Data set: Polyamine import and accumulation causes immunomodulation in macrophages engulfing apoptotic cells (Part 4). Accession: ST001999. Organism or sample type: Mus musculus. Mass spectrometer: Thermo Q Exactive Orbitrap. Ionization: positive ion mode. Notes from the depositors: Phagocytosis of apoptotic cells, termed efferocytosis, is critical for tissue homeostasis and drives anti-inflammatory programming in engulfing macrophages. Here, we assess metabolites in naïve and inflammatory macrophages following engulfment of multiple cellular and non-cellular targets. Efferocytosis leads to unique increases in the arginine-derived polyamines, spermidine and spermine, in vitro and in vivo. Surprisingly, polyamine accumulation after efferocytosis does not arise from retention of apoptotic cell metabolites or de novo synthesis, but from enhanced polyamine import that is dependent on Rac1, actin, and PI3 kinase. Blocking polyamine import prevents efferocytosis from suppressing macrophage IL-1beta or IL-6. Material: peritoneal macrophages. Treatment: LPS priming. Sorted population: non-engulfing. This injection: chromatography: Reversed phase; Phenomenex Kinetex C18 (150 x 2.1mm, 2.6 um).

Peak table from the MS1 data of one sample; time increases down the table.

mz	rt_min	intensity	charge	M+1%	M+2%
258.899	0.62	5.8e5	-	-	-
108.949	0.62	3.1e5	-	-	-
106.038	0.62	2.8e5	-	-	-
278.922	0.63	1.0e6	-	-	-
762.819	0.63	1.0e6	-	-	-
122.925	0.63	4.1e5	-	-	-
166.047	0.63	3.8e5	-	-	-
78.032	0.63	3.2e5	-	-	-
199.990	0.63	3.1e5	-	-	-
186.912	0.63	1.3e6	-	-	-
358.862	0.63	1.1e6	-	-	-
292.872	0.63	4.7e5	-	-	-
204.922	0.63	3.7e5	-	-	-
244.870	0.64	1.2e6	-	-	-
302.828	0.64	6.2e5	-	-	-
246.867	0.64	3.8e5	-	-	-
304.825	0.64	3.6e5	-	-	-
125.032	0.64	2.9e5	-	-	-
196.094	0.64	2.4e5	-	-	-
154.880	0.64	1.2e6	-	-	-
283.069	0.64	1.0e6	-	-	-
330.995	0.64	8.6e5	-	-	-
114.893	0.64	6.9e5	-	-	-
123.972	0.64	6.6e5	-	-	-
100.917	0.64	5.1e5	-	-	-
182.079	0.64	3.6e5	-	-	-
106.046	0.64	3.6e5	-	-	-
79.990	0.64	3.1e5	-	-	-
121.037	0.64	2.4e5	-	-	-
260.814	0.65	1.5e6	-	-	-
135.003	0.65	8.5e5	-	-	-
247.165	0.65	7.9e5	-	-	-
156.877	0.65	7.2e5	-	-	-
179.933	0.65	3.4e5	-	-	-
239.105	0.66	1.4e6	-	-	-
499.032	0.66	1.2e6	-	-	-
322.963	0.66	1.1e6	-	-	-
552.800	0.66	1.1e6	-	-	-
434.886	0.66	9.4e5	-	-	-
554.797	0.66	9.0e5	-	-	-
612.756	0.66	8.7e5	-	-	-
501.028	0.66	8.2e5	-	-	-
616.946	0.66	7.9e5	-	-	-
498.835	0.66	7.0e5	-	-	-
394.898	0.66	6.9e5	-	-	-
670.714	0.66	6.8e5	-	-	-
438.880	0.66	6.5e5	-	-	-
510.815	0.66	6.1e5	-	-	-
550.803	0.66	5.9e5	-	-	-
668.717	0.66	5.6e5	-	-	-
336.940	0.66	5.4e5	-	-	-
782.440	0.66	5.3e5	-	-	-
512.813	0.66	5.2e5	-	-	-
441.073	0.66	4.7e5	-	-	-
672.711	0.66	4.5e5	-	-	-
784.437	0.66	4.4e5	-	-	-
508.819	0.66	4.2e5	-	-	-
780.443	0.66	4.1e5	-	-	-
556.794	0.66	4.1e5	-	-	-
614.753	0.66	3.8e5	-	-	-
728.672	0.66	3.7e5	-	-	-
608.761	0.66	3.5e5	-	-	-
730.670	0.66	3.4e5	-	-	-
844.590	0.66	3.3e5	-	-	-
846.587	0.66	3.1e5	-	-	-
666.719	0.66	2.3e5	-	-	-
129.102	0.66	1.4e6	-	-	-
610.758	0.66	8.1e5	-	-	-
438.927	0.66	7.1e5	-	-	-
556.841	0.66	6.8e5	-	-	-
386.714	0.66	6.5e5	-	-	-
554.844	0.66	4.0e5	-	-	-
498.883	0.66	3.9e5	-	-	-
85.029	0.66	3.3e5	-	-	-
145.049	0.66	2.3e5	-	-	-
786.433	0.66	2.1e5	-	-	-
338.984	0.66	2.0e5	-	-	-
388.711	0.67	1.3e6	-	-	-
550.606	0.67	8.3e5	-	-	-
606.567	0.67	5.6e5	-	-	-
496.886	0.67	5.0e5	-	-	-
608.565	0.67	4.9e5	-	-	-
604.571	0.67	3.9e5	-	-	-
508.622	0.67	3.8e5	-	-	-
562.586	0.67	2.8e5	-	-	-
558.838	0.67	2.8e5	-	-	-
614.800	0.67	2.6e5	-	-	-
726.676	0.67	2.1e5	-	-	-
624.539	0.67	1.9e5	-	-	-
781.478	0.67	1.8e5	-	-	-
795.454	0.67	1.5e5	-	-	-
674.754	0.67	1.4e5	-	-	-
775.488	0.67	2.6e5	-	-	-
634.589	0.67	2.2e5	-	-	-
510.619	0.67	1.5e5	-	-	-
118.123	0.68	1.4e6	-	-	-
548.609	0.68	9.3e5	-	-	-
86.097	0.68	8.5e5	-	-	-
124.087	0.68	8.1e5	-	-	-
129.052	0.68	7.5e5	-	-	-
